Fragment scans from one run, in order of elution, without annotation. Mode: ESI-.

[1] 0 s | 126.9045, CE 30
  126.904   1000

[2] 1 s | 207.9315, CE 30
  101.941   1000

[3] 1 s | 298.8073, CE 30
  126.905   1000

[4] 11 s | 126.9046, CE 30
  126.906   1000

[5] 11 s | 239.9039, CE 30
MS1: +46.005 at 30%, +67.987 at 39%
  178.735   1000

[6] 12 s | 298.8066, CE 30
  126.904   1000
  155.203   111

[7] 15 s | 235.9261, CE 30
  101.941   1000

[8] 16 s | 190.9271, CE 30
  102.950   1000

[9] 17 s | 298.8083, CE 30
  126.905   1000

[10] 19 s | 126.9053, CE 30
  126.904   1000

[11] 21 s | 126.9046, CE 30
  126.906   1000

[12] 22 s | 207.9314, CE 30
  161.861   1000

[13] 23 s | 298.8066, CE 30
  126.904   1000

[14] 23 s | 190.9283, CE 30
  156.368   1000

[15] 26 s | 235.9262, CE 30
  101.941   1000

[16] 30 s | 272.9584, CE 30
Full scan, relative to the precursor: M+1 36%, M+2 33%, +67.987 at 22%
  114.988   1000
  130.983   236
  241.839   71

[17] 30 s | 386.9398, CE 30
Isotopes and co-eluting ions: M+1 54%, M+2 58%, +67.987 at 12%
  114.988   766
  130.984   103
  158.979   1000
  311.453   45

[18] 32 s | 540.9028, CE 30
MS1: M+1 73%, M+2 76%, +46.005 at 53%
  114.988   456
  158.978   1000
  200.973   103
  244.963   283
  272.958   74
  426.918   150

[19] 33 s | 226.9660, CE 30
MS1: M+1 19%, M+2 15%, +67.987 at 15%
  114.988   1000
  130.983   535

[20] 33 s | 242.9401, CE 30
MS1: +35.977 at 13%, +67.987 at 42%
  114.989   1000
  130.985   134

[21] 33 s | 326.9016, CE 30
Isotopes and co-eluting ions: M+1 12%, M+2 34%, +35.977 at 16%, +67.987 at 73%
  114.988   1000
  130.984   161
  158.978   136

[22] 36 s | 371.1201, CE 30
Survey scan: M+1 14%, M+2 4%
  127.039   35
  173.046   23
  191.056   1000

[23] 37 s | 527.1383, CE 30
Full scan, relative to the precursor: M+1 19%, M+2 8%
  110.985   196
  152.996   51
  185.022   1000
  191.057   29

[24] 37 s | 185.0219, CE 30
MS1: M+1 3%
  110.984   1000

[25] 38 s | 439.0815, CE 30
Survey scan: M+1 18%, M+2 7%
  191.054   1000

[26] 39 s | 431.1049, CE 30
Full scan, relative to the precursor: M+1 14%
  191.056   1000

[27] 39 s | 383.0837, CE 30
  127.039   25
  191.056   1000

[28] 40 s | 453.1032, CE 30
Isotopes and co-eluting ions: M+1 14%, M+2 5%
  110.985   1000
  131.193   80
  225.010   163
  317.052   267

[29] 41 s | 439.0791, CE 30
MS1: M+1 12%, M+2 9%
  191.019   833
  191.055   1000

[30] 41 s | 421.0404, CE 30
  111.009   1000
  129.019   91
  191.020   366
  191.056   816

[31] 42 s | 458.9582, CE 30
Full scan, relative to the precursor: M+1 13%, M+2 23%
  111.008   872
  191.018   1000
  191.057   448

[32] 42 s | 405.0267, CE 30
  111.009   1000
  125.009   344
  127.040   91
  191.019   506
  191.055   735
  196.994   249
  229.055   317
  271.066   110

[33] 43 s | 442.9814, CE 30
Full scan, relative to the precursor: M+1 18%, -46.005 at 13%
  111.008   1000
  191.020   582
  191.054   495
  234.953   480

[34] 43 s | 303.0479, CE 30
  111.046   97
  126.988   73
  191.055   1000

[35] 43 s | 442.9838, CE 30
  111.008   1000
  191.020   686
  191.059   365
  234.953   539

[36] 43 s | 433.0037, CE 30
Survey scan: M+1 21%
  111.008   1000
  191.018   352
  203.020   480

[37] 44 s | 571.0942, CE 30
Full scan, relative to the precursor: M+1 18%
  191.020   483
  228.976   1000

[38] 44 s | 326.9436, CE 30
  111.009   1000
  127.040   94
  191.057   784

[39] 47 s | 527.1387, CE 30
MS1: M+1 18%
  110.985   108
  152.996   55
  184.993   44
  185.022   1000

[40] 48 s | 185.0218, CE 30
  110.985   1000

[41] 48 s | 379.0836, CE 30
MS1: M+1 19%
  191.054   1000

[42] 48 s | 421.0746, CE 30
  111.008   666
  129.019   83
  191.020   297
  191.056   1000
  207.055   64

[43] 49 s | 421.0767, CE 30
  111.008   815
  173.010   103
  191.020   349
  191.056   1000

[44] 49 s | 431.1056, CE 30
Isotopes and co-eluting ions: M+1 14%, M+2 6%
  191.054   1000

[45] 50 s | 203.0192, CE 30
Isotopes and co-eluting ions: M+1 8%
  109.968   1000

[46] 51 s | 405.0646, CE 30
  104.904   37
  111.008   388
  127.039   65
  191.019   254
  191.056   1000
  301.043   171

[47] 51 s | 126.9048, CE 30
  126.904   1000

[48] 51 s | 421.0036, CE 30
  111.009   435
  191.019   215
  191.056   1000

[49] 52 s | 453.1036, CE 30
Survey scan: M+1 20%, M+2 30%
  110.983   1000
  216.989   713
  270.592   343

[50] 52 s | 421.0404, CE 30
  111.008   667
  191.020   253
  191.056   1000

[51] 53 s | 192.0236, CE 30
  112.012   1000

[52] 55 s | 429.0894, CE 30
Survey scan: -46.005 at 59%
  191.056   1000

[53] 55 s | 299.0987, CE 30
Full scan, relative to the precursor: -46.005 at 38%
  126.904   1000

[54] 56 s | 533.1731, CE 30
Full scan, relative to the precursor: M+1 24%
  191.056   1000

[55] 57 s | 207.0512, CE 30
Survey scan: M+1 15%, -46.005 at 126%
  101.024   1000

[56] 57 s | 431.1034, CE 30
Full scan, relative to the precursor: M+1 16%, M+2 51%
  191.055   973
  193.062   1000

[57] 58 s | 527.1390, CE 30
  185.022   1000
  185.218   93
  191.055   231

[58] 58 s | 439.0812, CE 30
  375.072   1000

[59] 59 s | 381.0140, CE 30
  168.006   812
  301.057   1000

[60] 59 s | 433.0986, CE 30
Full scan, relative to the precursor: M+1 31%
  125.023   370
  168.008   1000
  433.099   458

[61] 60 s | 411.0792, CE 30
  168.006   182
  191.055   1000
  331.069   173

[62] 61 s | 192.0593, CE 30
  189.476   1000

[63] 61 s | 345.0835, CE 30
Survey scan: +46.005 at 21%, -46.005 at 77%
  137.024   1000

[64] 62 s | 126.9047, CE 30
  126.905   1000

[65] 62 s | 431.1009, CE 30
  191.056   1000
  193.061   670
  193.068   423

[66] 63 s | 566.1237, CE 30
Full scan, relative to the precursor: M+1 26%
  306.074   1000

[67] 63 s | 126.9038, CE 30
  126.905   1000

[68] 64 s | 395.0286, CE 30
  108.024   311
  153.019   992
  241.001   1000

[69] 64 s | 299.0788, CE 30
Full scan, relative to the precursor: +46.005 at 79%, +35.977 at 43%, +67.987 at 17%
  126.904   1000

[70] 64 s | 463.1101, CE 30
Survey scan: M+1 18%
  168.005   1000
  463.109   822

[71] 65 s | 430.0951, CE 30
  191.056   1000
  192.059   752

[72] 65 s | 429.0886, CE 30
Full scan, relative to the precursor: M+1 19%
  173.045   32
  191.056   1000

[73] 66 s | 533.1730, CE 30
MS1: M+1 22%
  191.056   1000

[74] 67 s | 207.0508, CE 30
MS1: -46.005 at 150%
  207.329   1000

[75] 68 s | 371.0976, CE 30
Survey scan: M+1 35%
  191.055   1000

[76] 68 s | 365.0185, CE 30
  210.991   1000

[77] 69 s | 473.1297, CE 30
  189.058   1000
  273.540   557

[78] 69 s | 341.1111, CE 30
  133.028   667
  135.045   424
  161.024   1000

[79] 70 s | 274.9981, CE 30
  155.855   1000

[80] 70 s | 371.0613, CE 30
  173.043   542
  191.057   1000

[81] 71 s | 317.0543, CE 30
  212.411   1000

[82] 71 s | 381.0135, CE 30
  202.928   316
  301.059   1000

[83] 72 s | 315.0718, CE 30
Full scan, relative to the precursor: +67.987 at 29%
  108.020   1000

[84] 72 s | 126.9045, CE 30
  126.907   1000

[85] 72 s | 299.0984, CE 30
  126.905   1000
  136.017   667

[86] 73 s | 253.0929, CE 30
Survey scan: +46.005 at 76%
  152.612   1000

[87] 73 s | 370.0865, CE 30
  136.048   1000

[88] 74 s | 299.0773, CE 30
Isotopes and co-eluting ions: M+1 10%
  126.904   1000

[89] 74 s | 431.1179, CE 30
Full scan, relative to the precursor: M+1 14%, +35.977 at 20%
  102.103   299
  137.024   1000

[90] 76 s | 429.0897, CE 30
  191.056   1000

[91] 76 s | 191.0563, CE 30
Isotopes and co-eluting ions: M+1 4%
  191.054   1000

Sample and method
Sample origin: Ipomoea batatas
Mass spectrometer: Shimadzu LCMS-9030
Run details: method: reversed-phase C18, negative mode, Shimadzu LCMS-9030 qTOF; strain: Atacama; material: leaves; extract: 80% methanol; sample source: leaves Biological Replication
Project: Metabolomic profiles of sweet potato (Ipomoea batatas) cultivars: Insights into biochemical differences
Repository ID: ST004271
